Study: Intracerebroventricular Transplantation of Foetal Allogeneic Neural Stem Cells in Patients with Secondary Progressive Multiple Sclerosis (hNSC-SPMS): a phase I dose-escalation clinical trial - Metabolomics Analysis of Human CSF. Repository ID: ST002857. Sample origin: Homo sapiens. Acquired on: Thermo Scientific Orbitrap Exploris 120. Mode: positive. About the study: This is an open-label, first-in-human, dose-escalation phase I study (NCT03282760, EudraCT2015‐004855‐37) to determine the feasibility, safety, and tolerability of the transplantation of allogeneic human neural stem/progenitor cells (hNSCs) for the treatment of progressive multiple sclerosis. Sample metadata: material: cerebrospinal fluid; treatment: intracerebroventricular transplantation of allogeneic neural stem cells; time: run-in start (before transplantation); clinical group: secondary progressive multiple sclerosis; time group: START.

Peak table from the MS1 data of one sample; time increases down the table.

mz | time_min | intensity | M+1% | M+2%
115.039 | 1.87 | 6.3e4 | - | -
239.237 | 1.87 | 5.4e4 | - | -
131.974 | 1.87 | 6.5e5 | - | -
84.044 | 1.87 | 3.8e5 | - | -
301.116 | 1.87 | 3.7e5 | - | -
68.993 | 1.87 | 3.4e5 | - | -
862.602 | 1.87 | 1.5e5 | - | -
110.060 | 1.87 | 1.2e5 | - | -
114.964 | 1.87 | 9.0e4 | - | -
143.034 | 1.87 | 8.6e4 | - | -
88.076 | 1.87 | 7.9e4 | - | -
582.208 | 1.87 | 5.6e4 | - | -
100.076 | 1.88 | 2.8e5 | - | -
94.045 | 1.88 | 2.7e5 | - | -
156.991 | 1.88 | 2.6e5 | - | -
89.008 | 1.88 | 2.5e5 | - | -
299.258 | 1.88 | 2.4e5 | - | -
321.131 | 1.88 | 2.0e5 | - | -
485.113 | 1.88 | 2.0e5 | - | -
103.508 | 1.88 | 1.9e5 | - | -
297.242 | 1.88 | 1.7e5 | - | -
187.096 | 1.88 | 8.2e4 | - | -
745.303 | 1.88 | 8.2e4 | - | -
282.279 | 1.88 | 7.7e4 | - | -
862.351 | 1.88 | 6.6e4 | - | -
149.117 | 1.88 | 6.1e5 | - | -
195.993 | 1.88 | 2.0e5 | - | -
194.115 | 1.88 | 1.5e5 | - | -
94.502 | 1.88 | 1.3e5 | - | -
766.757 | 1.88 | 1.3e5 | 100 | -
763.978 | 1.88 | 1.0e5 | - | -
169.086 | 1.88 | 1.0e5 | - | -
143.107 | 1.88 | 6.5e4 | - | -
155.107 | 1.88 | 6.2e4 | - | -
209.128 | 1.88 | 5.9e4 | - | -
158.154 | 1.88 | 5.8e4 | - | -
441.246 | 1.89 | 3.5e5 | - | -
766.869 | 1.89 | 1.4e5 | 171 | -
273.097 | 1.89 | 1.3e5 | - | -
862.978 | 1.89 | 1.0e5 | - | -
172.133 | 1.89 | 9.8e4 | - | -
112.967 | 1.89 | 8.3e4 | - | -
137.987 | 1.89 | 6.3e4 | - | -
241.180 | 1.89 | 5.6e4 | - | -
102.509 | 1.89 | 3.5e5 | - | -
361.222 | 1.89 | 3.5e5 | - | -
93.504 | 1.89 | 2.4e5 | - | -
111.969 | 1.89 | 1.9e5 | - | -
330.163 | 1.89 | 1.6e5 | - | -
859.474 | 1.89 | 1.4e5 | - | -
116.015 | 1.89 | 1.2e5 | - | -
281.172 | 1.89 | 1.2e5 | - | -
259.154 | 1.89 | 7.8e4 | - | -
130.050 | 1.89 | 6.4e4 | - | -
215.125 | 1.89 | 5.5e5 | - | -
115.016 | 1.89 | 1.7e5 | - | -
155.994 | 1.89 | 1.5e5 | - | -
94.502 | 1.89 | 1.3e5 | - | -
171.985 | 1.89 | 1.1e5 | - | -
158.986 | 1.89 | 1.1e5 | - | -
764.201 | 1.89 | 9.4e4 | - | -
265.105 | 1.89 | 7.8e4 | - | -
118.050 | 1.89 | 7.8e4 | - | -
217.180 | 1.89 | 6.3e4 | - | -
257.211 | 1.89 | 5.7e4 | - | -
360.319 | 1.89 | 5.1e4 | - | -
211.132 | 1.89 | 4.7e4 | - | -
88.509 | 1.90 | 4.6e5 | - | -
273.167 | 1.90 | 3.4e5 | - | -
109.101 | 1.90 | 1.6e5 | - | -
251.185 | 1.90 | 1.0e5 | - | -
95.502 | 1.90 | 1.0e5 | - | -
303.058 | 1.90 | 8.8e4 | - | -
863.103 | 1.90 | 7.6e4 | - | -
75.100 | 1.90 | 7.0e4 | - | -
76.039 | 1.90 | 5.3e4 | - | -
669.175 | 1.90 | 4.8e4 | - | -
173.081 | 1.90 | 4.7e4 | - | -
487.110 | 1.90 | 4.3e4 | - | -
142.510 | 1.90 | 2.3e5 | - | -
269.211 | 1.90 | 2.2e5 | - | -
766.981 | 1.90 | 1.3e5 | - | -
195.186 | 1.90 | 9.9e4 | - | -
178.991 | 1.90 | 9.6e4 | - | -
521.136 | 1.90 | 8.5e4 | - | -
184.485 | 1.90 | 8.0e4 | - | -
199.180 | 1.90 | 7.9e4 | - | -
537.150 | 1.90 | 6.9e4 | - | -
121.958 | 1.90 | 6.5e4 | - | -
235.206 | 1.90 | 4.9e4 | - | -
329.160 | 1.91 | 7.5e5 | - | -
212.047 | 1.91 | 3.1e5 | - | -
137.133 | 1.91 | 2.2e5 | - | -
152.995 | 1.91 | 1.8e5 | - | -
267.043 | 1.91 | 1.7e5 | - | -
112.520 | 1.91 | 1.4e5 | - | -
109.524 | 1.91 | 1.0e5 | - | -
172.006 | 1.91 | 8.9e4 | - | -
141.091 | 1.91 | 7.9e4 | - | -
225.112 | 1.91 | 6.4e4 | - | -
